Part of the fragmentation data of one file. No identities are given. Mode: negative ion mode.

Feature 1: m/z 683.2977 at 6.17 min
683.2977,999

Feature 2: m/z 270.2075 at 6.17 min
270.2075,999

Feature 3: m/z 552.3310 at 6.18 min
552.3309,999

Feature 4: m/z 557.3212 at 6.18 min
61.9885,999  557.3214,594

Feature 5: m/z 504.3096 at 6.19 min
504.3095,999

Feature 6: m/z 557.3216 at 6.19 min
540.3309,999  541.3344,321  542.3369,47  557.3217,206

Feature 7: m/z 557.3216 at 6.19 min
61.9884,999  557.3210,530

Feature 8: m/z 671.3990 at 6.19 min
608.4018,57  609.4047,20  644.3800,364  645.3831,135  646.3776,125
647.3804,41  654.4088,474  655.4120,170  656.4144,39  671.3990,999

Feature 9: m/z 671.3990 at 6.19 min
202.0552,7  202.0788,97  203.0822,17  327.2043,13  483.3544,7
608.4035,147  609.4060,8  671.3986,999

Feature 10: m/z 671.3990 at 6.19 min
202.0788,77  255.2330,102  608.4031,193  671.3923,999

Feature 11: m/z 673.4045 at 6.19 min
118.0510,83  145.9630,52  181.0717,557  202.0788,278  227.0773,89
295.2279,79  509.1242,178  510.1275,58  564.3308,58  571.2891,59
572.1201,140  644.3800,364  645.3831,135  646.3776,122  654.4088,371
655.4119,141  671.3990,999  673.4045,84

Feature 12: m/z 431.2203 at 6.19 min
431.2203,999

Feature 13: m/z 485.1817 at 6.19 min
485.1818,999

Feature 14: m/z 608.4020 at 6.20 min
608.4020,999

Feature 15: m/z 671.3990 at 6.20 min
202.0788,999  608.4039,629

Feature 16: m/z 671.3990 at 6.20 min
202.0788,950  608.4039,999

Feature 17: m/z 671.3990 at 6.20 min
152.9961,116  255.2330,289  391.2252,138  608.4030,212  671.4070,999

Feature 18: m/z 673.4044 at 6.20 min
202.0788,65  610.4098,140  673.4018,999

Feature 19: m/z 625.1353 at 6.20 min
625.1354,999

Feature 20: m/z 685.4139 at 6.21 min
202.0788,135  622.4182,138  685.4138,999

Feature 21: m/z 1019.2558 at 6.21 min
1019.2558,999

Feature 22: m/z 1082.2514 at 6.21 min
1082.2515,999

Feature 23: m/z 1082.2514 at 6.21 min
254.0585,620  509.1242,999  510.1272,73  572.1198,41

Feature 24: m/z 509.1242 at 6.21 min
509.1242,999

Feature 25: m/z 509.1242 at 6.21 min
202.0788,66  254.0584,999  509.1238,490

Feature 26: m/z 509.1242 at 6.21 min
254.0585,999  509.1240,519

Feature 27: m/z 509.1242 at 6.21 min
202.0788,78  254.0586,999  509.1244,555

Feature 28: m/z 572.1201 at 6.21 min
572.1201,999

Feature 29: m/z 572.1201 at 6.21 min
61.9885,30  152.9962,31  202.0788,317  203.0826,58  254.0584,915
255.0626,35  255.2318,47  509.1241,999  510.1264,62

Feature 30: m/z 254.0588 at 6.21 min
254.0592,999

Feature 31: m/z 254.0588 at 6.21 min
202.0788,9  226.0627,11  254.0581,999

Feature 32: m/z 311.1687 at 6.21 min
202.0788,33  311.1693,999

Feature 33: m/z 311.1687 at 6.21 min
183.0121,33  311.1693,999

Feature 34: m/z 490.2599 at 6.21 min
490.2599,999

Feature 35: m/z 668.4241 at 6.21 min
668.4244,999

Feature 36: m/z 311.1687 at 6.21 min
309.1742,63  311.1687,999

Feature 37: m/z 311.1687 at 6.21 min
202.0788,30  311.1691,999

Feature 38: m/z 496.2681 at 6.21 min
496.2682,999

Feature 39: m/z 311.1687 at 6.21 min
202.0788,36  311.1686,999

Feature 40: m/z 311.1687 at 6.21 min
183.0119,31  311.1687,999

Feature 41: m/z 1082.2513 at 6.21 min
254.0585,664  509.1242,999  510.1271,72  572.1202,43

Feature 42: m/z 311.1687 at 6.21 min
311.0843,180  311.1689,999

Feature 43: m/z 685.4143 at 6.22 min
685.4146,999

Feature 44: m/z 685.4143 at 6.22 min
202.0788,853  622.4184,999

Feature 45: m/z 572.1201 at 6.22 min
202.0788,162  254.0583,706  509.1238,999  510.1276,49

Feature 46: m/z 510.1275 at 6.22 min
254.0586,986  255.0619,939  510.1277,999

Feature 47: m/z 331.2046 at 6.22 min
202.0788,999

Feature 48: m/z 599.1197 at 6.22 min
599.1196,999

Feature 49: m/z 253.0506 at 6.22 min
253.0507,999

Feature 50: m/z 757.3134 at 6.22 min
757.3136,999

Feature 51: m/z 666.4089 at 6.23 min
666.4086,999

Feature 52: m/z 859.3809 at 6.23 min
859.3812,999

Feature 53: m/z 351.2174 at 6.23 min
351.2174,999

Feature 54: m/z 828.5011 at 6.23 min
281.2484,32  296.1980,227  297.2197,44  450.2720,40  748.4980,999
749.4999,89  765.1616,36  768.5521,84  792.5242,200  828.5053,111

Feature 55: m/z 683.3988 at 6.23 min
683.3986,999

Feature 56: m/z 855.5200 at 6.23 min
855.5200,999

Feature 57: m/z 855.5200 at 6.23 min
296.1983,198  297.2200,36  450.2722,36  748.4991,999  749.5011,97
792.5248,208  855.5208,168

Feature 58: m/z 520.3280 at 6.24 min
520.3280,999

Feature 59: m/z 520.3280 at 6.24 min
61.9884,999  202.0788,80  255.2329,452  452.2782,548

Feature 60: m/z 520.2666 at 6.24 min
61.9884,999  202.0788,136  255.2327,468  452.2779,593  520.2672,315

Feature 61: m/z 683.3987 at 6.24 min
172.9913,195  254.0583,82  509.1237,98  620.4023,160  683.3979,999

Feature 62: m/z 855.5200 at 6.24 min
296.1981,209  297.2197,39  450.2721,36  748.4982,999  749.5005,95
792.5244,214  855.5200,161

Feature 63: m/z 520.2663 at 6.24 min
61.9884,947  255.2330,814  452.2784,999  520.2690,700

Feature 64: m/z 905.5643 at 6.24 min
905.5642,999

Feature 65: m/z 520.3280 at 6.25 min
61.9884,999  202.0788,91  255.2329,717  452.2781,858

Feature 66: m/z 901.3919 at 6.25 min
901.3923,999

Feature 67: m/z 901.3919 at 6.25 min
175.0280,999  176.0358,818  352.1196,224  434.1983,190  478.1884,143

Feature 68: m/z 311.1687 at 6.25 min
202.0788,60  311.1690,999

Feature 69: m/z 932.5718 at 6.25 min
932.5718,999

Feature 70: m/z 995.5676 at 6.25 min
249.0881,41  270.2189,28  297.2189,27  306.1099,136  327.2406,59
560.3095,247  858.5359,769  859.5380,96  870.5355,75  888.5468,255
889.5471,33  902.5620,50  932.5728,576  933.5768,76  995.5690,999

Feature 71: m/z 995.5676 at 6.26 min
202.0788,47  249.0883,56  270.2186,33  297.2187,34  306.1100,176
327.2407,72  560.3094,335  858.5358,994  859.5380,126  870.5349,96
888.5466,342  889.5504,46  902.5614,72  932.5724,681  933.5757,90
995.5688,999

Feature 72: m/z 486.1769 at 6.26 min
485.1805,302  486.1769,999

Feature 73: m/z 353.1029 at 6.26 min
353.1028,999

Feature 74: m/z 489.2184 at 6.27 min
489.2184,999
